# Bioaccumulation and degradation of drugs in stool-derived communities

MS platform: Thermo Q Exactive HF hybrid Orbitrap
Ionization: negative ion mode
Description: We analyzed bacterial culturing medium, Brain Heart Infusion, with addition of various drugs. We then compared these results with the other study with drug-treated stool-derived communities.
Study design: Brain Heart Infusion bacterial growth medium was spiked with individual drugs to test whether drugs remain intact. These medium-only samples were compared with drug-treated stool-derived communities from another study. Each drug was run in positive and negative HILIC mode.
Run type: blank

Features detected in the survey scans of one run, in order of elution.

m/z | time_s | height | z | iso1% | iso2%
158.0452 | 153 | 2.4e4 | - | - | -
112.6483 | 153 | 2.2e4 | - | - | -
532.8664 | 154 | 8.9e4 | - | - | -
666.8411 | 154 | 6.0e4 | - | - | -
600.8535 | 154 | 5.6e4 | - | - | -
792.8606 | 154 | 5.5e4 | - | - | -
123.0079 | 154 | 5.2e4 | - | - | -
196.0223 | 154 | 4.7e4 | - | - | -
436.8790 | 154 | 4.2e4 | - | - | -
668.8420 | 154 | 3.9e4 | - | - | -
682.8106 | 154 | 3.8e4 | - | - | -
79.2368 | 154 | 3.0e4 | - | - | -
62.2406 | 154 | 3.0e4 | - | - | -
398.8863 | 154 | 1.1e5 | - | - | -
388.8785 | 154 | 9.3e4 | - | - | -
333.9382 | 154 | 9.2e4 | - | - | -
84.9898 | 154 | 7.0e4 | - | - | -
171.9311 | 154 | 6.2e4 | - | - | -
401.9256 | 154 | 6.0e4 | - | - | -
395.8934 | 154 | 5.3e4 | - | - | -
534.8621 | 154 | 5.2e4 | - | - | -
466.8742 | 154 | 4.8e4 | - | - | -
131.0534 | 154 | 3.3e4 | - | - | -
173.8830 | 154 | 2.1e4 | - | - | -
328.9038 | 154 | 2.3e5 | - | - | -
75.0078 | 154 | 2.0e5 | - | - | -
293.0492 | 154 | 7.2e4 | - | - | -
546.8359 | 154 | 6.9e4 | - | - | -
359.9537 | 154 | 4.2e4 | - | - | -
261.9786 | 154 | 3.8e4 | - | - | -
422.8164 | 154 | 2.8e4 | - | - | -
250.1448 | 154 | 2.4e4 | - | - | -
112.0396 | 154 | 2.4e4 | - | - | -
300.9743 | 155 | 2.0e5 | - | - | -
225.0614 | 155 | 9.3e4 | - | - | -
436.9492 | 155 | 7.8e4 | - | - | -
504.9369 | 155 | 5.3e4 | - | - | -
435.8940 | 155 | 5.1e4 | - | - | -
291.9663 | 155 | 4.7e4 | - | - | -
278.9814 | 155 | 4.6e4 | - | - | -
85.9456 | 155 | 4.1e4 | - | - | -
223.9787 | 155 | 3.7e4 | - | - | -
490.8044 | 155 | 2.5e4 | - | - | -
232.9866 | 155 | 2.1e5 | - | - | -
312.8363 | 155 | 1.8e5 | - | - | -
174.9256 | 155 | 1.2e5 | - | - | -
164.9987 | 155 | 1.2e5 | - | - | -
368.9617 | 155 | 1.1e5 | - | - | -
155.9908 | 155 | 8.4e4 | - | - | -
100.9252 | 155 | 7.8e4 | - | - | -
378.9174 | 155 | 5.6e4 | - | - | -
130.9358 | 155 | 5.2e4 | - | - | -
354.8287 | 155 | 5.1e4 | - | - | -
215.0326 | 155 | 4.7e4 | - | - | -
97.0110 | 155 | 2.7e5 | - | - | -
130.9915 | 155 | 8.0e4 | - | - | -
181.9889 | 155 | 5.6e4 | - | - | -
100.9291 | 155 | 5.6e4 | - | - | -
242.9426 | 155 | 5.5e4 | - | - | -
244.8488 | 155 | 4.5e4 | - | - | -
310.9299 | 155 | 4.4e4 | - | - | -
380.9172 | 155 | 4.4e4 | - | - | -
101.9405 | 155 | 4.2e4 | - | - | -
286.8412 | 155 | 3.9e4 | - | - | -
184.0069 | 155 | 3.3e4 | - | - | -
196.9215 | 155 | 2.5e4 | - | - | -
124.9542 | 155 | 2.1e4 | - | - | -
117.9513 | 155 | 2.0e4 | - | - | -
100.9144 | 156 | 1.6e5 | - | - | -
256.8463 | 156 | 1.5e5 | - | - | -
163.8968 | 156 | 1.1e5 | - | - | -
200.8585 | 156 | 9.3e4 | - | - | -
262.9118 | 156 | 8.0e4 | - | - | -
100.9370 | 156 | 6.7e4 | - | - | -
338.8590 | 156 | 5.7e4 | - | - | -
119.9067 | 156 | 4.9e4 | - | - | -
257.8465 | 156 | 4.8e4 | - | - | -
132.8994 | 156 | 4.7e4 | - | - | -
128.0080 | 156 | 4.3e4 | - | - | -
312.9282 | 156 | 3.8e4 | - | - | -
165.8939 | 156 | 3.7e4 | - | - | -
201.8587 | 156 | 3.5e4 | - | - | -
101.9233 | 156 | 2.9e4 | - | - | -
126.0301 | 156 | 2.5e4 | - | - | -
202.9059 | 156 | 2.4e4 | - | - | -
92.9280 | 156 | 2.2e4 | - | - | -
113.0075 | 156 | 1.9e5 | - | - | -
260.9163 | 156 | 1.8e5 | - | - | -
112.9637 | 156 | 1.6e5 | - | - | -
100.9519 | 156 | 1.5e5 | - | - | -
199.8506 | 156 | 1.0e5 | - | - | -
148.9181 | 156 | 8.8e4 | - | - | -
280.8984 | 156 | 7.3e4 | - | - | -
217.8537 | 156 | 4.9e4 | - | - | -
174.8634 | 156 | 4.8e4 | - | - | -
128.0619 | 156 | 4.1e4 | - | - | -
241.9135 | 156 | 3.6e4 | - | - | -
220.8490 | 156 | 2.5e4 | - | - | -
257.0056 | 156 | 2.5e4 | - | - | -
356.8244 | 156 | 2.2e4 | - | - | -
194.9547 | 156 | 2.1e4 | - | - | -
146.9225 | 157 | 1.8e5 | - | - | -
194.9238 | 157 | 1.3e5 | - | - | -
129.0185 | 157 | 9.7e4 | - | - | -
335.8912 | 157 | 9.2e4 | - | - | -
147.9263 | 157 | 8.4e4 | - | - | -
229.9008 | 157 | 5.7e4 | - | - | -
336.8588 | 157 | 4.4e4 | - | - | -
474.8344 | 157 | 4.2e4 | 1 | 45 | -
218.8533 | 157 | 4.2e4 | - | - | -
406.8465 | 157 | 3.6e4 | - | - | -
240.9967 | 157 | 3.5e4 | - | - | -
324.8338 | 157 | 3.3e4 | - | - | -
272.9342 | 157 | 3.2e4 | - | - | -
403.8783 | 157 | 3.0e4 | - | - | -
68.0132 | 157 | 2.8e4 | - | - | -
340.8586 | 157 | 2.6e4 | - | - | -
315.8334 | 157 | 2.5e4 | - | - | -
321.0179 | 157 | 2.4e4 | - | - | -
150.9156 | 157 | 2.2e4 | - | - | -
153.0299 | 157 | 2.1e4 | - | - | -
90.9326 | 157 | 8.4e4 | - | - | -
294.8309 | 157 | 8.1e4 | - | - | -
140.9853 | 157 | 6.2e4 | - | - | -
388.8421 | 157 | 5.2e4 | - | - | -
472.8341 | 157 | 4.6e4 | - | - | -
89.9248 | 157 | 3.8e4 | - | - | -
209.9188 | 157 | 3.6e4 | - | - | -
303.8961 | 157 | 3.4e4 | - | - | -
410.8234 | 157 | 3.2e4 | - | - | -
372.8081 | 157 | 3.1e4 | - | - | -
108.9348 | 157 | 2.9e4 | - | - | -
254.8523 | 157 | 2.9e4 | - | - | -
122.9748 | 157 | 2.4e4 | - | - | -
135.8940 | 157 | 1.1e5 | - | - | -
148.9384 | 157 | 4.8e4 | - | - | -
284.8413 | 157 | 4.4e4 | - | - | -
137.8911 | 157 | 4.2e4 | - | - | -
332.8464 | 157 | 3.6e4 | - | - | -
351.8679 | 157 | 3.1e4 | - | - | -
207.9309 | 157 | 3.1e4 | - | - | -
176.8837 | 157 | 2.8e4 | - | - | -
103.9362 | 157 | 2.4e4 | - | - | -
185.9109 | 157 | 2.3e4 | - | - | -
90.9868 | 158 | 1.0e5 | - | - | -
207.9183 | 158 | 9.0e4 | - | - | -
257.8566 | 158 | 5.2e4 | - | - | -
275.9060 | 158 | 4.0e4 | - | - | -
318.8741 | 158 | 3.1e4 | - | - | -
343.8937 | 158 | 2.4e4 | - | - | -
190.8802 | 158 | 2.2e4 | - | - | -
340.8360 | 158 | 2.1e4 | - | - | -
240.9108 | 158 | 7.4e4 | - | - | -
316.8746 | 158 | 4.5e4 | - | - | -
408.8234 | 158 | 4.5e4 | - | - | -
144.9426 | 158 | 4.3e4 | - | - | -
102.9327 | 158 | 3.3e4 | - | - | -
98.9383 | 159 | 2.3e5 | - | - | -
140.9852 | 159 | 1.1e5 | - | - | -
100.9252 | 159 | 6.5e4 | - | - | -
197.9091 | 159 | 5.4e4 | - | - | -
386.8416 | 159 | 5.0e4 | - | - | -
143.0343 | 159 | 3.6e4 | - | - | -
206.9055 | 159 | 2.9e4 | - | - | -
520.9106 | 159 | 2.2e4 | - | - | -
306.9773 | 159 | 9.6e4 | - | - | -
374.9648 | 159 | 6.8e4 | - | - | -
92.9948 | 159 | 3.5e4 | - | - | -
319.0021 | 159 | 2.7e4 | - | - | -
287.0325 | 159 | 2.6e4 | - | - | -
160.9349 | 159 | 2.1e5 | - | - | -
240.9852 | 159 | 5.1e4 | - | - | -
159.0068 | 159 | 4.3e4 | - | - | -
235.9084 | 159 | 4.1e4 | - | - | -
112.0032 | 159 | 3.4e4 | - | - | -
98.9059 | 159 | 3.2e4 | - | - | -
118.0402 | 159 | 2.9e4 | - | - | -
152.9962 | 159 | 2.6e4 | - | - | -
176.8946 | 159 | 2.4e4 | - | - | -
353.0383 | 160 | 2.5e5 | - | - | -
269.9698 | 160 | 1.8e5 | - | - | -
87.0079 | 160 | 1.8e5 | - | - | -
287.0465 | 160 | 1.7e5 | - | - | -
233.9298 | 160 | 1.7e5 | - | - | -
190.9837 | 160 | 1.7e5 | - | - | -
421.0259 | 160 | 1.5e5 | - | - | -
147.0291 | 160 | 1.4e5 | - | - | -
188.9411 | 160 | 1.3e5 | - | - | -
286.9510 | 160 | 9.8e4 | - | - | -
440.9519 | 160 | 9.7e4 | - | - | -
186.9334 | 160 | 9.3e4 | - | - | -
355.0336 | 160 | 9.2e4 | - | - | -
489.0138 | 160 | 7.9e4 | - | - | -
135.0291 | 160 | 7.7e4 | - | - | -
185.9469 | 160 | 7.5e4 | - | - | -
157.9306 | 160 | 7.5e4 | - | - | -
202.9970 | 160 | 7.1e4 | - | - | -
283.0507 | 160 | 6.3e4 | - | - | -
146.9935 | 160 | 6.2e4 | - | - | -
127.0004 | 160 | 6.0e4 | - | - | -
